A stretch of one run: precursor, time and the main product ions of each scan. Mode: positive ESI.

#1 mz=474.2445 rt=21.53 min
111.050 3
117.073 4
119.085 100
129.057 9
133.061 5
135.084 11
189.078 11
323.132 12
369.269 4
457.214 54
457.242 28

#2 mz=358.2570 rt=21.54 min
115.044 1
159.061 2
159.071 2
168.175 23
182.189 23
184.208 3
200.199 16
358.260 100

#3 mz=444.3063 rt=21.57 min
101.099 5
143.013 3
165.092 3
199.073 45
209.119 3
225.086 4
243.100 3
277.214 3
299.163 74
315.185 17
399.253 100
427.314 7

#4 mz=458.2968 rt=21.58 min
60.059 100
299.161 11
399.243 8
458.300 14

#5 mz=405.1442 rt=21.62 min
69.071 3
105.071 28
113.060 27
114.065 12
141.091 100
142.095 60
163.075 4
199.130 6
200.140 6
257.177 4
258.177 6
316.213 3
323.022 9
388.234 3
388.255 5

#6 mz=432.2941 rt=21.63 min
113.064 92
119.086 8
141.088 100
141.098 18
303.057 14
344.017 29
391.021 46
414.086 47

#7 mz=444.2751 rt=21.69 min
98.980 2
119.087 34
131.068 6
135.081 7
199.075 32
214.135 2
265.147 23
299.160 61
315.172 6
399.209 18
399.249 100
427.172 2
427.307 6
444.281 3

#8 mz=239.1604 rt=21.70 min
91.056 3
129.089 2
151.073 3
155.088 3
161.054 5
165.025 3
191.112 7
197.089 4
197.135 5
203.173 2
217.131 2
219.115 2
219.142 54
219.178 2
221.092 4
221.108 6
221.155 70
239.163 100

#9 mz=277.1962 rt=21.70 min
75.029 7
91.055 3
117.073 39
129.069 5
135.065 6
149.077 7
161.098 4
175.106 5
187.085 3
201.164 2
203.107 13
217.141 100
219.157 66
221.120 14
235.169 6

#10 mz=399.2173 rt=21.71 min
55.057 3
57.073 8
83.088 4
101.099 9
119.086 55
135.075 3
143.005 3
199.073 95
243.109 2
299.164 100
311.193 2

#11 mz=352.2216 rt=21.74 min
60.058 100
138.050 27
184.112 9
292.086 43
292.102 19
293.063 3
311.199 21
317.224 20
334.242 6
352.227 38

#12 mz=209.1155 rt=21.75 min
85.069 4
105.030 2
121.031 7
133.099 4
135.084 5
139.041 20
139.054 4
152.075 1
163.038 9
163.079 13
163.136 1
167.069 4
168.096 4
191.180 2
209.115 100

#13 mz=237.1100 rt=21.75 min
91.055 3
135.062 2
149.076 2
181.050 2
209.119 5
217.141 93
219.157 100
237.111 19

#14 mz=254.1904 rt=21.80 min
163.112 18
165.893 8
177.129 22
177.966 9
181.119 9
189.240 9
190.033 9
195.934 12
202.091 37
203.109 26
209.119 13
210.084 9
213.049 10
219.166 100
221.897 10
236.155 20
236.175 13
236.195 47

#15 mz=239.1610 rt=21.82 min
105.030 2
129.103 2
137.062 2
161.062 4
161.107 2
165.053 2
193.037 3
193.170 3
195.111 2
197.137 4
197.927 6
217.134 3
219.143 60
221.080 2
221.102 3
221.158 46
221.183 8
239.162 100

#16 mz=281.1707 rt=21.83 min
150.029 2
161.084 1
161.095 5
203.104 4
235.171 2
263.137 1
263.237 3
277.186 2
281.172 100

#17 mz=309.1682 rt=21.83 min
151.104 4
161.095 100
161.141 2
175.109 4
203.107 53
218.142 5
219.138 15
220.163 5
221.119 12
221.135 2
221.156 30
249.195 7
267.196 8
267.213 4
273.187 2
291.186 3
291.288 3

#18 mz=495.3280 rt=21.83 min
91.055 3
117.065 3
217.142 100
219.155 58
279.154 4
317.144 3
441.799 21

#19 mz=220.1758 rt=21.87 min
91.055 2
150.077 2
204.141 3
205.158 32
214.110 2
218.145 85
220.178 100

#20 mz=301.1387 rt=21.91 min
113.060 6
163.110 30
217.168 18
245.155 42
283.206 100
285.052 45

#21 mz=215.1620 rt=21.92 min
71.052 12
89.058 5
98.974 12
99.119 4
109.102 30
121.103 4
127.113 100
129.008 16
129.062 4
141.033 6
142.004 6
143.109 5
157.018 25
157.036 40
157.157 6
175.045 7
197.158 7
197.189 9

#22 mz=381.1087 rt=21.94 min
185.094 17
363.288 31
365.139 3
381.109 100

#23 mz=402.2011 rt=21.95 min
60.058 100
141.090 10
197.116 5

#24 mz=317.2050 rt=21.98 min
135.115 10
165.130 15
175.080 12
179.070 12
189.129 20
191.016 12
205.075 12
205.084 25
229.222 13
231.132 13
243.141 14
243.156 23
247.142 18
261.193 19
271.263 100
289.218 10
299.173 15
299.201 30

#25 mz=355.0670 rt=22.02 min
73.049 5
173.128 1
175.015 4
200.865 1
231.079 10
267.001 31
268.981 3
272.875 4
281.053 6
285.014 3
287.138 2
299.137 16
313.904 2
337.202 2
337.251 3
339.028 1
339.046 1
355.072 100

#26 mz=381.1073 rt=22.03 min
142.078 33
157.099 25
185.099 85
289.140 23
293.187 15
363.292 4
364.309 6
364.330 13
381.103 100

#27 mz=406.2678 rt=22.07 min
55.019 2
113.060 100
114.063 41
115.067 21
177.080 5
185.082 5
213.099 6
265.009 5
365.132 18
388.239 4

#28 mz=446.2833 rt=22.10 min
60.058 16
73.048 4
147.059 2
147.069 3
148.065 6
208.029 2
224.078 3
325.996 5
341.017 32
342.017 100
360.026 2
400.079 4
430.094 19

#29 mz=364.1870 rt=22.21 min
71.088 5
124.107 2
124.118 4
136.051 63
218.058 3
258.856 5
261.046 6
262.047 14
270.172 15
291.063 8
318.213 5
346.212 4
347.278 4
364.191 100

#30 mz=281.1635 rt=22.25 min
57.077 3
149.028 50
150.028 84
151.030 100
207.092 4
207.104 9
229.065 3
281.163 5

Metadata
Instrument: TripleTOF 5600
Treatment: 1 M NaCl (optimal)
Material: culture medium
Method: TripleTOF 5600+ positive, Phenyl-Hexyl nanoLC
Run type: medium control
Data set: Untargeted Metabolomics of cell-free extracts from Aspergillus sydowii grown under low- and high-salt conditions
Accession: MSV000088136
